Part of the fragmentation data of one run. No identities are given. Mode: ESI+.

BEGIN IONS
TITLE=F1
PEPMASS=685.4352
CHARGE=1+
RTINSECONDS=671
670.4087 1
685.4344 100
END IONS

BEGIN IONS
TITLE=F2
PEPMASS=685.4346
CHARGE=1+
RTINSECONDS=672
670.4073 1
685.4349 100
END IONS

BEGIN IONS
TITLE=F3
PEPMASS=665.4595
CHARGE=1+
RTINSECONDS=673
439.2029 8
440.2057 22
441.2089 20
495.2675 14
496.2686 77
497.2721 100
552.3320 13
553.3353 33
665.4514 6
END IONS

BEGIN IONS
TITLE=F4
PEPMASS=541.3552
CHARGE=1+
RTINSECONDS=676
69.0415 13
69.0453 100
89.0594 4
133.0859 5
361.1920 16
417.2552 11
END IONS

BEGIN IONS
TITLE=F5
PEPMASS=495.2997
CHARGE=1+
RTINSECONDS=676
327.0772 5
383.1397 18
439.2023 24
495.3016 100
END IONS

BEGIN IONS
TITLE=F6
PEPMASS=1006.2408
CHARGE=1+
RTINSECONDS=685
81.9551 1
82.0388 1
174.8883 1
208.1023 1
253.2842 1
268.9810 1
275.0987 1
329.0865 1
342.7075 1
360.7162 1
407.3070 1
407.4507 1
414.9122 1
432.3509 1
477.4940 1
485.2061 1
512.7084 1
513.9834 1
602.7602 1
639.3243 1
842.2389 1
853.9274 1
958.9688 1
1004.2194 2
1006.2403 100
END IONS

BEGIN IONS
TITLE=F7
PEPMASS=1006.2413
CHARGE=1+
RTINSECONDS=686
53.9634 1
55.0784 1
60.9440 1
68.0640 1
78.9820 1
110.0162 1
118.9415 1
131.0673 1
196.0105 1
217.8276 1
290.1463 1
356.7192 1
377.9565 1
492.1237 1
509.5570 1
569.8868 1
699.4067 1
990.1888 3
1006.2401 100
END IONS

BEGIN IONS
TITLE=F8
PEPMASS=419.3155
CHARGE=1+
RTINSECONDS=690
69.9922 5
71.0861 54
85.1011 42
92.1301 6
119.0218 6
147.8203 5
149.0232 100
162.8318 6
178.1499 6
268.7553 6
399.9132 5
419.3176 6
END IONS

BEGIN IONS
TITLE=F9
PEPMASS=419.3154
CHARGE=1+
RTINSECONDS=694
57.0707 7
71.0860 35
85.1009 29
149.0231 100
167.0340 8
END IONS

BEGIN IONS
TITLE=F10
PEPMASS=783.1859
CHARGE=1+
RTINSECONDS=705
60.0299 1
64.9952 1
67.1004 1
75.9850 1
148.0079 1
148.8849 1
189.1429 1
249.8392 1
403.7346 1
500.7905 1
500.9727 1
615.9221 1
769.1434 1
783.1856 100
END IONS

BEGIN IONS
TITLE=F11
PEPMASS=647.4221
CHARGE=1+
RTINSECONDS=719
423.1720 3
479.2348 17
535.2962 53
591.3585 50
647.4206 100
END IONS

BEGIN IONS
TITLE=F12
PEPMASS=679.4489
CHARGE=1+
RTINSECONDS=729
493.2487 36
495.2646 19
511.2596 9
549.3110 100
551.3255 5
605.3736 46
661.4313 9
679.4496 6
END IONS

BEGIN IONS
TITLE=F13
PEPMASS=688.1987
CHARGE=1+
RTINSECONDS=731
91.0571 44
93.0540 9
149.0448 8
167.0553 28
168.0556 7
169.0517 14
225.0429 17
226.0432 8
227.0412 15
239.0947 30
240.0957 17
241.0919 27
287.0075 8
299.0609 11
300.0624 7
301.0587 20
355.0680 9
356.0707 12
357.0674 28
358.0674 11
359.0294 31
359.0673 13
360.0287 36
361.0258 100
362.0259 42
363.0240 43
431.0867 9
433.0847 9
END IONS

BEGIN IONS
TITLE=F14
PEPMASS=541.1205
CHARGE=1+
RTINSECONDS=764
69.0165 5
87.0838 4
94.0184 4
349.9078 4
367.1390 5
373.8790 5
375.6978 7
409.3895 5
441.2057 5
443.2841 4
497.9352 8
507.9786 4
528.5179 5
541.1193 100
END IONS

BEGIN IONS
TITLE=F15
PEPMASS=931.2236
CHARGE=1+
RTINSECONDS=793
51.0202 3
55.9124 3
64.0558 3
64.0712 3
135.0019 3
135.9057 3
190.1337 3
233.0397 4
287.7666 3
357.8676 4
434.1481 3
474.8552 4
478.4583 4
510.7885 5
911.4177 3
931.2212 100
END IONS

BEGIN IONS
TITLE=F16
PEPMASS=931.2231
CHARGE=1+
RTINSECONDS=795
113.8596 4
121.0372 3
180.9408 5
185.9928 4
259.9189 5
275.9981 3
312.3650 3
331.7830 3
461.7818 3
482.9812 3
490.2984 3
559.7629 5
872.7548 3
877.3465 3
898.2423 3
931.2234 100
END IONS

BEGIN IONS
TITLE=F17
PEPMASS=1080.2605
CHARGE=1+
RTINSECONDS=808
92.0020 6
114.8823 6
116.8360 6
121.0669 5
150.0315 6
162.1266 6
207.8233 6
214.9639 6
590.0826 6
776.5850 7
850.2731 6
885.6428 7
926.6273 7
999.8747 6
1080.2588 100
END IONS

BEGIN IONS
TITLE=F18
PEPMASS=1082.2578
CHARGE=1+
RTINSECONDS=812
54.9175 3
65.9621 3
87.9226 4
127.1347 3
138.8302 3
149.1751 4
155.8339 4
169.8531 4
217.7623 4
356.4400 4
357.1693 4
437.0748 4
473.5645 4
531.3423 4
540.6301 5
770.7497 3
795.4080 4
844.3228 4
1082.2562 100
END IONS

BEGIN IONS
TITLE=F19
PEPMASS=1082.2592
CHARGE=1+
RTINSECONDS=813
57.0605 4
67.0593 4
87.0395 3
128.0634 4
129.9658 4
135.9741 3
171.9065 3
215.9449 4
227.0456 5
248.7388 4
255.0981 5
420.2224 3
548.9138 4
755.4977 4
1082.2572 100
END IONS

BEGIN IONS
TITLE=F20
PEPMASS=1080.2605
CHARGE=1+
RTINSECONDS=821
58.0671 6
88.9398 6
147.1624 6
185.2231 6
186.1763 6
310.8521 7
356.2361 6
425.4985 7
456.8782 6
469.0476 6
509.9449 6
539.5717 7
582.0917 6
604.5228 6
621.0793 6
690.8251 8
1080.2592 100
END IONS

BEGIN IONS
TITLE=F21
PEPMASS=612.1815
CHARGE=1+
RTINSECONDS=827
91.0571 41
149.0446 8
167.0552 30
169.0515 6
221.0836 9
239.0948 49
240.0953 16
241.0916 26
268.9775 8
270.9759 6
285.0091 18
286.0101 9
287.0104 14
299.0611 36
300.0616 16
301.0588 32
303.0197 12
305.0186 11
346.9741 8
355.0694 57
356.0700 36
357.0673 100
373.0790 11
374.0799 7
375.0777 19
417.0339 10
418.9941 6
420.9923 19
END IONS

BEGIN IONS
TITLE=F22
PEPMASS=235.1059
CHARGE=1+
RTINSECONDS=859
111.0532 18
131.9734 3
151.0386 49
235.1056 100
END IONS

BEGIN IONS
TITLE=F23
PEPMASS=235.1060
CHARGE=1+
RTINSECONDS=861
111.0533 16
131.9737 3
151.0387 45
235.1058 100
END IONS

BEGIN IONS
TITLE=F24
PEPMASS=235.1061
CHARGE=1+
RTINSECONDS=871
111.0533 17
131.9738 2
151.0387 48
235.1056 100
END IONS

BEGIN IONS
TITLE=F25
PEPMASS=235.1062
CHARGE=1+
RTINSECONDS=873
111.0533 16
131.9737 2
151.0387 45
235.1057 100
END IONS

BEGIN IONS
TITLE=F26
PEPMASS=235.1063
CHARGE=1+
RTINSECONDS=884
111.0533 15
151.0388 48
235.1058 100
END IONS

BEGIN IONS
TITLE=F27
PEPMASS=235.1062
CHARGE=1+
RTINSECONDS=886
111.0533 17
151.0388 45
229.9272 2
235.1058 100
END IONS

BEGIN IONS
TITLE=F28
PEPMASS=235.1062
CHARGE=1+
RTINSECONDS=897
111.0533 16
151.0387 48
235.1057 100
END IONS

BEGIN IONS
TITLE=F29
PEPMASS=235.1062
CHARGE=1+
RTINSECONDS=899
111.0532 14
151.0386 46
235.1056 100
END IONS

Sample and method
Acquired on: LTQ Orbitrap Elite
Sample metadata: run type: blank; method: LC-MS/MS positive mode, LTQ Orbitrap Elite
Data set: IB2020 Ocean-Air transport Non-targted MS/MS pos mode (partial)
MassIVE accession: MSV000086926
